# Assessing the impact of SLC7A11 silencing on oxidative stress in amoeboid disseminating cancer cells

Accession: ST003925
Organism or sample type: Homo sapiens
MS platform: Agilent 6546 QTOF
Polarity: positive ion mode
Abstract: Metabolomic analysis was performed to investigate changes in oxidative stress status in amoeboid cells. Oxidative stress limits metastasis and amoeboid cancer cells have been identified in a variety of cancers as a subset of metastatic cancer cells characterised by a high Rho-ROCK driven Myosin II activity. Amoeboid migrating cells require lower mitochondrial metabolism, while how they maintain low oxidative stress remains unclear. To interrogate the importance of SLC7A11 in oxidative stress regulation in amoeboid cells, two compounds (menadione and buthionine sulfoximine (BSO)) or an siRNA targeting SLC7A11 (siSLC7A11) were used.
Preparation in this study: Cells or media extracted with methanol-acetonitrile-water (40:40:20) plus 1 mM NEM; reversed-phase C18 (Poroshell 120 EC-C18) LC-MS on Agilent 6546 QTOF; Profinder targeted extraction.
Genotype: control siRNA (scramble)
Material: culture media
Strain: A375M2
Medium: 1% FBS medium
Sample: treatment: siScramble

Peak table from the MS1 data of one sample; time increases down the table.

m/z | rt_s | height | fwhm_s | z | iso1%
487.015 | 438 | 1.5e4 | 6 | - | -
557.120 | 438 | 9.4e3 | 5 | - | -
401.069 | 438 | 9.0e3 | 5 | - | -
525.128 | 438 | 8.4e3 | 5 | - | -
358.195 | 438 | 7.7e3 | 4 | - | -
829.077 | 438 | 6.8e3 | 4 | - | -
504.211 | 438 | 6.3e3 | 11 | - | -
167.116 | 438 | 6.2e3 | 12 | - | -
311.053 | 438 | 6.0e3 | 4 | - | -
262.163 | 439 | 2.2e4 | 6 | - | -
436.139 | 439 | 1.4e4 | 10 | - | -
693.226 | 439 | 8.5e3 | 5 | - | -
122.059 | 439 | 7.8e3 | 12 | - | -
292.124 | 439 | 7.0e3 | 5 | - | -
273.142 | 439 | 6.8e3 | 5 | - | -
279.064 | 439 | 6.8e3 | 9 | - | -
271.061 | 439 | 6.0e3 | 21 | - | -
196.124 | 440 | 2.6e4 | 7 | - | -
132.064 | 440 | 1.3e4 | 8 | - | -
716.206 | 440 | 9.9e3 | 5 | - | -
440.138 | 440 | 9.6e3 | 7 | - | -
186.075 | 440 | 9.4e3 | 12 | - | -
253.578 | 440 | 7.8e3 | 5 | - | -
157.096 | 441 | 3.3e4 | 6 | - | -
110.059 | 441 | 2.8e4 | 12 | - | -
228.104 | 441 | 2.5e4 | 13 | - | -
245.147 | 441 | 2.1e4 | 10 | - | -
239.032 | 441 | 1.8e4 | 19 | - | -
634.983 | 441 | 1.4e4 | 6 | - | -
439.110 | 441 | 1.3e4 | 4 | - | -
414.995 | 441 | 9.6e3 | 19 | - | -
434.210 | 441 | 9.4e3 | 7 | - | -
566.841 | 441 | 8.3e3 | 18 | - | -
110.974 | 441 | 8.2e3 | 20 | - | -
496.968 | 441 | 7.7e3 | 6 | - | -
703.124 | 441 | 7.6e3 | 4 | - | -
150.054 | 441 | 7.3e3 | 9 | - | -
118.016 | 442 | 3.9e4 | 5 | - | -
109.004 | 442 | 2.3e4 | 6 | - | -
217.116 | 442 | 1.7e4 | 14 | - | -
378.174 | 442 | 1.5e4 | 7 | 1 | 21
229.153 | 442 | 1.1e4 | 6 | - | -
214.926 | 442 | 9.7e3 | 11 | - | -
148.021 | 442 | 6.8e3 | 4 | - | -
137.070 | 442 | 6.7e3 | 13 | - | -
152.055 | 443 | 2.2e4 | 7 | - | -
684.197 | 443 | 1.3e4 | 8 | 1 | 27
182.056 | 443 | 1.2e4 | 10 | - | -
505.160 | 443 | 9.5e3 | 10 | - | -
297.099 | 443 | 8.6e3 | 8 | - | -
536.068 | 443 | 7.4e3 | 4 | - | -
237.120 | 443 | 6.8e3 | 15 | - | -
295.106 | 443 | 6.3e3 | 5 | - | -
204.047 | 444 | 1.9e4 | 16 | - | -
301.081 | 444 | 1.1e4 | 12 | - | -
279.099 | 444 | 1.0e4 | 10 | - | -
320.094 | 444 | 7.9e3 | 7 | - | -
503.208 | 445 | 2.8e4 | 12 | - | -
194.102 | 445 | 1.9e4 | 6 | - | -
186.037 | 445 | 1.7e4 | 9 | - | -
151.060 | 445 | 1.7e4 | 8 | - | -
253.116 | 445 | 1.6e4 | 10 | - | -
455.026 | 445 | 1.2e4 | 13 | - | -
243.121 | 445 | 1.1e4 | 14 | - | -
174.020 | 445 | 7.2e3 | 18 | - | -
157.081 | 445 | 6.5e3 | 4 | - | -
250.072 | 445 | 6.2e3 | 20 | - | -
132.010 | 445 | 6.0e3 | 18 | - | -
232.076 | 446 | 4.1e4 | 5 | - | -
285.078 | 446 | 4.0e4 | 6 | 1 | 14
291.036 | 446 | 3.1e4 | 10 | 1 | 14
482.963 | 446 | 1.6e4 | 10 | - | -
199.096 | 446 | 1.6e4 | 4 | - | -
445.005 | 446 | 1.3e4 | 10 | 1 | 38
616.254 | 446 | 1.2e4 | 7 | 1 | 49
211.142 | 446 | 1.2e4 | 8 | - | -
147.078 | 446 | 1.0e4 | 5 | - | -
233.082 | 446 | 8.9e3 | 5 | - | -
446.995 | 446 | 8.2e3 | 10 | - | -
222.069 | 446 | 7.8e3 | 8 | - | -
160.030 | 446 | 7.7e3 | 26 | - | -
245.083 | 446 | 6.6e3 | 4 | - | -
515.121 | 446 | 6.6e3 | 11 | - | -
204.057 | 446 | 6.1e3 | 19 | - | -
285.020 | 447 | 4.4e4 | 10 | 1 | 11
531.085 | 447 | 3.6e4 | 7 | 1 | 22
197.988 | 447 | 3.1e4 | 10 | - | -
707.047 | 447 | 2.0e4 | 7 | 1 | 25
636.945 | 447 | 1.5e4 | 10 | 1 | 19
493.138 | 447 | 1.3e4 | 8 | 1 | 29
156.010 | 447 | 1.2e4 | 10 | - | -
515.110 | 447 | 1.2e4 | 7 | 1 | 47
229.062 | 447 | 1.1e4 | 9 | - | -
184.005 | 447 | 1.1e4 | 20 | - | -
240.083 | 447 | 1.1e4 | 9 | - | -
172.041 | 447 | 9.8e3 | 9 | - | -
182.011 | 447 | 8.7e3 | 10 | - | -
140.999 | 447 | 8.5e3 | 14 | - | -
156.046 | 447 | 8.3e3 | 8 | - | -
130.031 | 447 | 7.9e3 | 25 | - | -
154.047 | 447 | 7.6e3 | 15 | - | -
317.069 | 447 | 7.4e3 | 7 | - | -
398.199 | 447 | 7.2e3 | 7 | - | -
777.151 | 447 | 7.2e3 | 6 | - | -
729.024 | 447 | 6.7e3 | 8 | - | -
213.039 | 448 | 4.5e4 | 8 | 1 | 17
392.118 | 448 | 4.0e4 | 8 | 1 | 22
273.106 | 448 | 3.7e4 | 7 | - | -
305.083 | 448 | 2.6e4 | 7 | 1 | 15
249.079 | 448 | 2.0e4 | 19 | - | -
391.114 | 448 | 2.0e4 | 13 | - | -
487.015 | 448 | 2.0e4 | 6 | - | -
409.125 | 448 | 1.9e4 | 14 | - | -
675.290 | 448 | 1.7e4 | 5 | - | -
557.117 | 448 | 1.3e4 | 5 | - | -
367.123 | 448 | 1.2e4 | 8 | - | -
666.236 | 448 | 9.7e3 | 5 | 1 | 42
498.929 | 448 | 9.5e3 | 10 | - | -
215.138 | 448 | 9.3e3 | 11 | - | -
431.106 | 448 | 9.2e3 | 11 | - | -
271.051 | 448 | 8.6e3 | 18 | - | -
658.925 | 448 | 8.0e3 | 11 | - | -
311.053 | 448 | 7.9e3 | 7 | - | -
138.984 | 448 | 7.4e3 | 15 | - | -
311.118 | 448 | 7.4e3 | 12 | - | -
658.239 | 448 | 6.8e3 | 5 | - | -
240.133 | 448 | 6.5e3 | 4 | - | -
466.990 | 448 | 6.5e3 | 9 | - | -
137.045 | 449 | 4.0e4 | 6 | - | -
291.098 | 449 | 2.9e4 | 15 | 1 | 16
262.114 | 449 | 2.3e4 | 5 | - | -
389.104 | 449 | 1.4e4 | 6 | - | -
116.070 | 449 | 1.0e4 | 10 | - | -
261.093 | 449 | 1.0e4 | 5 | - | -
557.244 | 449 | 8.9e3 | 6 | - | -
337.145 | 449 | 6.3e3 | 5 | - | -
177.101 | 450 | 4.5e4 | 9 | 1 | 15
122.095 | 450 | 3.5e4 | 6 | - | -
167.091 | 450 | 3.4e4 | 5 | - | -
239.112 | 450 | 3.4e4 | 10 | 1 | 15
390.879 | 450 | 2.4e4 | 36 | - | -
404.167 | 450 | 2.0e4 | 9 | 1 | 26
426.149 | 450 | 1.9e4 | 7 | - | -
329.101 | 450 | 1.5e4 | 5 | - | -
428.826 | 450 | 1.1e4 | 7 | - | -
343.091 | 450 | 1.1e4 | 7 | - | -
198.939 | 450 | 1.0e4 | 16 | - | -
152.069 | 450 | 9.5e3 | 16 | - | -
174.056 | 450 | 9.3e3 | 12 | - | -
298.868 | 450 | 9.0e3 | 12 | - | -
681.254 | 450 | 8.7e3 | 4 | - | -
162.054 | 450 | 8.7e3 | 5 | - | -
140.949 | 450 | 8.2e3 | 8 | - | -
315.100 | 450 | 7.9e3 | 4 | - | -
133.063 | 450 | 7.8e3 | 8 | - | -
156.101 | 450 | 7.1e3 | 9 | - | -
1018.141 | 450 | 7.0e3 | 4 | - | -
246.933 | 450 | 6.4e3 | 19 | - | -
237.132 | 450 | 6.3e3 | 5 | - | -
118.919 | 451 | 3.7e4 | 15 | - | -
158.959 | 451 | 3.5e4 | 17 | - | -
277.077 | 451 | 3.1e4 | 8 | 1 | 15
115.053 | 451 | 2.8e4 | 6 | 1 | 15
169.096 | 451 | 2.6e4 | 12 | - | -
826.214 | 451 | 2.2e4 | 5 | 1 | 32
402.621 | 451 | 2.2e4 | 5 | - | -
176.970 | 451 | 2.1e4 | 16 | - | -
183.111 | 451 | 1.8e4 | 6 | - | -
102.925 | 451 | 1.6e4 | 15 | - | -
236.898 | 451 | 1.5e4 | 17 | - | -
116.940 | 451 | 1.5e4 | 15 | - | -
142.064 | 451 | 1.3e4 | 7 | - | -
360.124 | 451 | 1.0e4 | 6 | - | -
842.180 | 451 | 9.4e3 | 5 | - | -
105.069 | 451 | 9.2e3 | 5 | - | -
180.929 | 451 | 8.7e3 | 16 | - | -
308.581 | 451 | 7.8e3 | 4 | - | -
550.145 | 451 | 7.3e3 | 4 | - | -
134.059 | 451 | 7.1e3 | 14 | - | -
279.089 | 452 | 3.3e4 | 4 | - | -
143.072 | 452 | 3.2e4 | 4 | - | -
257.055 | 452 | 3.2e4 | 4 | - | -
117.056 | 452 | 1.8e4 | 5 | - | -
131.072 | 452 | 1.2e4 | 5 | - | -
358.194 | 452 | 7.6e3 | 5 | - | -
103.053 | 452 | 7.4e3 | 5 | - | -
266.071 | 452 | 6.2e3 | 8 | - | -
144.047 | 453 | 3.0e4 | 5 | - | -
486.239 | 453 | 2.0e4 | 11 | - | -
235.073 | 453 | 2.0e4 | 6 | - | -
113.028 | 453 | 1.9e4 | 4 | - | -
218.079 | 453 | 1.7e4 | 5 | - | -
112.075 | 453 | 1.2e4 | 11 | - | -
1134.082 | 453 | 9.6e3 | 4 | - | -
980.094 | 453 | 8.9e3 | 4 | - | -
190.015 | 453 | 6.9e3 | 12 | - | -
959.140 | 453 | 6.1e3 | 6 | - | -
159.029 | 454 | 4.4e4 | 20 | - | -
158.034 | 454 | 4.0e4 | 13 | - | -
160.022 | 454 | 3.2e4 | 19 | - | -
202.081 | 454 | 1.9e4 | 11 | - | -
214.032 | 454 | 1.8e4 | 19 | - | -
129.995 | 454 | 1.3e4 | 6 | - | -
114.000 | 454 | 1.2e4 | 19 | - | -
211.106 | 454 | 9.7e3 | 13 | - | -
225.121 | 454 | 9.7e3 | 5 | - | -
112.020 | 454 | 8.8e3 | 11 | - | -
243.132 | 454 | 7.4e3 | 4 | - | -
136.060 | 454 | 7.1e3 | 6 | - | -
944.147 | 454 | 6.0e3 | 13 | - | -
684.184 | 455 | 3.5e4 | 7 | 1 | 27
260.088 | 455 | 3.1e4 | 9 | - | -
160.041 | 455 | 2.5e4 | 19 | - | -
289.087 | 455 | 2.3e4 | 8 | - | -
131.037 | 455 | 2.0e4 | 8 | - | -
289.070 | 455 | 1.4e4 | 6 | - | -
1510.392 | 455 | 1.3e4 | 8 | 1 | 52
1525.357 | 455 | 1.1e4 | 10 | 1 | 71
262.077 | 455 | 1.1e4 | 8 | - | -
304.093 | 455 | 1.0e4 | 6 | - | -
261.073 | 455 | 9.8e3 | 8 | - | -
118.016 | 455 | 9.4e3 | 9 | - | -
1663.394 | 455 | 8.0e3 | 6 | - | -
115.042 | 455 | 6.0e3 | 7 | - | -
276.142 | 456 | 3.3e4 | 5 | - | -
148.063 | 456 | 1.8e4 | 10 | - | -
118.085 | 456 | 1.6e4 | 6 | - | -
339.123 | 456 | 1.5e4 | 9 | - | -
262.040 | 456 | 1.3e4 | 9 | - | -
101.055 | 456 | 1.2e4 | 9 | - | -
214.072 | 456 | 1.2e4 | 11 | - | -
372.107 | 456 | 1.1e4 | 10 | - | -
478.095 | 456 | 8.8e3 | 10 | - | -
184.096 | 456 | 8.6e3 | 4 | - | -
1575.385 | 456 | 7.0e3 | 7 | 2 | 121
493.100 | 456 | 6.7e3 | 8 | - | -
310.588 | 456 | 6.3e3 | 9 | - | -
434.124 | 457 | 4.4e4 | 11 | 1 | 26
341.092 | 457 | 4.3e4 | 10 | 2 | 29
384.091 | 457 | 3.1e4 | 10 | 1 | 20
270.056 | 457 | 3.1e4 | 10 | 2 | 26
247.053 | 457 | 3.0e4 | 11 | 2 | 16
741.205 | 457 | 2.5e4 | 9 | 1 | 60
133.052 | 457 | 2.3e4 | 10 | - | -
1487.911 | 457 | 2.3e4 | 6 | 1 | 70
509.137 | 457 | 2.0e4 | 10 | 1 | 28
140.015 | 457 | 1.8e4 | 10 | - | -
134.048 | 457 | 1.8e4 | 10 | - | -
333.590 | 457 | 1.7e4 | 10 | - | -
556.130 | 457 | 1.7e4 | 10 | - | -
906.260 | 457 | 1.6e4 | 7 | 1 | 37
489.118 | 457 | 1.1e4 | 9 | - | -
614.167 | 457 | 1.1e4 | 9 | - | -
278.069 | 457 | 1.0e4 | 10 | - | -
502.204 | 457 | 9.2e3 | 6 | - | -
109.051 | 457 | 9.0e3 | 9 | - | -
112.050 | 457 | 8.4e3 | 7 | - | -
356.088 | 457 | 7.8e3 | 10 | - | -
638.178 | 457 | 6.5e3 | 7 | - | -
136.038 | 457 | 6.4e3 | 15 | - | -
620.168 | 457 | 6.3e3 | 9 | - | -
225.554 | 457 | 6.1e3 | 6 | - | -
537.132 | 458 | 4.4e4 | 9 | 1 | 26
102.054 | 458 | 3.5e4 | 11 | - | -
231.042 | 458 | 3.2e4 | 6 | - | -
473.094 | 458 | 2.8e4 | 9 | 1 | 20
301.572 | 458 | 2.1e4 | 10 | 2 | 43
364.095 | 458 | 2.0e4 | 9 | 2 | 33
279.568 | 458 | 2.0e4 | 10 | 2 | 24
145.052 | 458 | 1.8e4 | 11 | - | -
309.077 | 458 | 1.5e4 | 10 | - | -
294.066 | 458 | 1.3e4 | 10 | - | -
1486.407 | 458 | 1.2e4 | 8 | - | -
1663.371 | 458 | 1.2e4 | 9 | 1 | 83
324.116 | 458 | 9.4e3 | 10 | - | -
185.037 | 458 | 9.3e3 | 7 | - | -
131.993 | 458 | 8.5e3 | 9 | - | -
292.050 | 458 | 7.4e3 | 9 | - | -
321.059 | 458 | 7.3e3 | 9 | - | -
1575.400 | 458 | 6.5e3 | 5 | 2 | 129
293.058 | 458 | 6.4e3 | 10 | - | -
402.152 | 458 | 6.3e3 | 11 | - | -
1507.373 | 458 | 6.3e3 | 5 | 1 | 74
597.157 | 458 | 6.2e3 | 8 | - | -
217.041 | 458 | 6.0e3 | 8 | - | -
165.025 | 459 | 1.9e4 | 11 | - | -
1509.390 | 459 | 1.9e4 | 9 | - | -
272.122 | 459 | 1.8e4 | 13 | - | -
725.197 | 459 | 1.4e4 | 7 | - | -
108.043 | 459 | 9.4e3 | 13 | - | -
653.113 | 459 | 8.9e3 | 12 | - | -
342.057 | 459 | 7.8e3 | 10 | - | -
170.025 | 459 | 7.3e3 | 10 | - | -
114.036 | 459 | 7.2e3 | 13 | - | -
360.076 | 459 | 7.2e3 | 10 | - | -
212.007 | 459 | 6.2e3 | 7 | - | -
324.153 | 460 | 2.6e4 | 6 | - | -
472.110 | 460 | 2.1e4 | 7 | - | -
920.171 | 460 | 1.1e4 | 11 | - | -
233.057 | 460 | 9.6e3 | 12 | - | -
367.064 | 460 | 8.4e3 | 9 | - | -
944.132 | 460 | 8.3e3 | 11 | - | -
100.059 | 460 | 6.7e3 | 9 | - | -
181.059 | 460 | 6.1e3 | 11 | - | -
958.118 | 461 | 4.4e4 | 7 | 1 | 34
351.200 | 461 | 3.5e4 | 5 | 1 | 21
942.150 | 461 | 2.5e4 | 7 | 1 | 28
227.137 | 461 | 2.3e4 | 9 | - | -
136.075 | 461 | 1.6e4 | 11 | - | -
765.188 | 461 | 1.4e4 | 12 | - | -
367.122 | 461 | 1.2e4 | 6 | - | -
269.564 | 461 | 1.2e4 | 9 | - | -
943.149 | 461 | 1.0e4 | 5 | 1 | 57
1134.084 | 461 | 1.0e4 | 7 | - | -
418.223 | 461 | 9.9e3 | 7 | - | -
327.060 | 461 | 9.8e3 | 12 | - | -
272.158 | 461 | 9.1e3 | 7 | - | -
367.147 | 461 | 8.9e3 | 9 | - | -
633.207 | 461 | 7.9e3 | 15 | - | -
383.593 | 461 | 7.7e3 | 13 | - | -
363.602 | 461 | 7.7e3 | 12 | - | -
211.142 | 461 | 6.0e3 | 10 | - | -
411.184 | 462 | 3.0e4 | 7 | 1 | 27
289.077 | 462 | 3.0e4 | 4 | - | -
498.536 | 462 | 1.9e4 | 4 | - | -
273.142 | 462 | 1.9e4 | 10 | 1 | 19
330.163 | 462 | 1.8e4 | 5 | - | -
788.172 | 462 | 1.5e4 | 5 | - | -
964.132 | 462 | 1.2e4 | 6 | - | -
980.096 | 462 | 1.1e4 | 6 | - | -
410.555 | 462 | 9.7e3 | 5 | - | -
996.065 | 462 | 8.4e3 | 5 | - | -
267.094 | 462 | 8.1e3 | 5 | - | -
188.090 | 462 | 8.1e3 | 5 | - | -
389.104 | 462 | 7.7e3 | 5 | - | -
382.575 | 462 | 7.1e3 | 5 | - | -
1156.058 | 462 | 6.6e3 | 5 | - | -
352.564 | 462 | 6.4e3 | 12 | - | -
804.134 | 462 | 6.0e3 | 4 | - | -
295.125 | 463 | 4.0e4 | 6 | 1 | 16
257.055 | 463 | 3.9e4 | 5 | - | -
294.104 | 463 | 3.5e4 | 7 | 1 | 14
279.099 | 463 | 3.2e4 | 5 | - | -
150.057 | 463 | 2.8e4 | 5 | - | -
155.080 | 463 | 2.1e4 | 9 | 1 | 19
352.145 | 463 | 1.8e4 | 8 | - | -
133.031 | 463 | 1.2e4 | 5 | - | -
104.052 | 463 | 1.2e4 | 6 | - | -
199.053 | 463 | 1.1e4 | 7 | - | -
262.072 | 463 | 8.4e3 | 4 | - | -
456.104 | 463 | 7.9e3 | 7 | - | -
216.067 | 463 | 7.9e3 | 4 | - | -
358.194 | 463 | 7.8e3 | 5 | - | -
257.040 | 463 | 7.3e3 | 7 | - | -
611.168 | 463 | 7.3e3 | 5 | - | -
330.103 | 463 | 7.2e3 | 5 | - | -
520.025 | 463 | 6.3e3 | 7 | - | -
376.891 | 463 | 6.2e3 | 8 | - | -
176.970 | 464 | 2.8e4 | 8 | - | -
452.134 | 464 | 2.2e4 | 6 | 1 | 20
301.081 | 464 | 8.9e3 | 4 | - | -
198.072 | 464 | 8.5e3 | 4 | - | -
144.064 | 464 | 8.2e3 | 9 | - | -
361.107 | 464 | 7.7e3 | 5 | - | -
246.933 | 464 | 7.6e3 | 8 | - | -
252.071 | 464 | 7.3e3 | 4 | - | -
269.109 | 464 | 7.1e3 | 7 | - | -
109.942 | 464 | 6.6e3 | 6 | - | -
277.077 | 465 | 4.6e4 | 7 | 1 | 13
390.879 | 465 | 3.5e4 | 7 | - | -
236.898 | 465 | 2.4e4 | 6 | - | -
102.925 | 465 | 2.3e4 | 6 | - | -
384.112 | 465 | 2.0e4 | 5 | - | -
426.100 | 465 | 2.0e4 | 5 | - | -
116.940 | 465 | 1.8e4 | 6 | - | -
428.826 | 465 | 1.4e4 | 7 | - | -
198.939 | 465 | 1.3e4 | 9 | - | -
302.194 | 465 | 1.1e4 | 5 | - | -
180.929 | 465 | 1.0e4 | 7 | - | -
769.051 | 465 | 1.0e4 | 6 | 1 | 31
168.088 | 465 | 9.3e3 | 5 | - | -
554.141 | 465 | 8.9e3 | 5 | - | -
477.107 | 465 | 8.9e3 | 5 | - | -
374.902 | 465 | 8.3e3 | 9 | - | -
671.191 | 465 | 8.2e3 | 5 | - | -
298.868 | 465 | 6.7e3 | 6 | - | -
434.842 | 465 | 6.4e3 | 14 | - | -
647.192 | 465 | 6.2e3 | 4 | - | -
273.057 | 466 | 3.8e4 | 5 | - | -
142.085 | 466 | 3.4e4 | 7 | - | -
122.070 | 466 | 3.3e4 | 6 | - | -
167.080 | 466 | 2.8e4 | 10 | - | -
285.080 | 466 | 1.7e4 | 10 | - | -
455.025 | 466 | 1.5e4 | 7 | - | -
412.859 | 466 | 1.3e4 | 17 | - | -
313.137 | 466 | 1.3e4 | 5 | - | -
218.938 | 466 | 1.1e4 | 10 | - | -
153.101 | 466 | 9.6e3 | 8 | - | -
140.949 | 466 | 9.6e3 | 8 | - | -
350.118 | 466 | 9.5e3 | 11 | - | -
